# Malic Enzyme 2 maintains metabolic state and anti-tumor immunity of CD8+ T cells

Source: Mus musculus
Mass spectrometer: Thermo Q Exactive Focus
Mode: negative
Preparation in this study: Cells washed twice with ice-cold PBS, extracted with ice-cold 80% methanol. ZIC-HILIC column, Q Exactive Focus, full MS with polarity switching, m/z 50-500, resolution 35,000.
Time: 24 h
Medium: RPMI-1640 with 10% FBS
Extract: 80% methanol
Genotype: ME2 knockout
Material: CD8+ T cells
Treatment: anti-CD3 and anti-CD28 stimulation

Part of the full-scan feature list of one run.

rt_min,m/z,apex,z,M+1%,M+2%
9.48,192.959,1.9e5,-,-,-
9.49,164.072,1.2e6,-,-,-
9.49,121.030,1.0e6,-,-,-
9.49,374.993,1.7e5,-,-,-
9.49,137.036,1.4e5,-,-,-
9.51,94.981,1.1e6,-,-,-
9.51,119.017,7.1e5,-,-,-
9.51,92.928,2.6e5,-,-,-
9.51,232.966,1.6e5,-,-,-
9.51,264.947,1.4e5,-,-,-
9.53,74.025,1.9e5,-,-,-
9.53,219.008,1.6e5,-,-,-
9.53,256.996,1.4e5,-,-,-
9.54,106.041,2.0e6,-,-,-
9.54,115.040,6.3e5,-,-,-
9.54,109.041,2.2e5,-,-,-
9.54,119.035,1.9e5,-,-,-
9.56,146.966,1.1e6,-,-,-
9.56,203.023,3.2e5,-,-,-
9.56,132.982,1.9e5,-,-,-
9.57,128.005,1.3e5,-,-,-
9.59,299.007,3.9e5,-,-,-
9.59,84.991,1.5e5,-,-,-
9.62,164.072,1.6e6,-,-,-
9.62,94.981,1.5e6,-,-,-
9.62,112.923,2.4e5,-,-,-
9.63,167.021,6.6e5,-,-,-
9.63,116.036,1.5e5,-,-,-
9.65,287.053,7.0e5,1,11,-
9.65,111.020,4.3e5,-,-,-
9.65,187.098,2.2e5,-,-,-
9.65,79.957,2.0e5,-,-,-
9.66,232.021,1.9e5,-,-,-
9.68,203.083,1.3e6,1,13,-
9.68,102.020,7.4e5,-,-,-
9.68,275.032,5.3e5,-,-,-
9.68,194.906,4.3e5,-,-,-
9.68,165.020,4.1e5,1,12,-
9.68,136.892,3.1e5,-,-,-
9.68,227.961,1.6e5,-,-,-
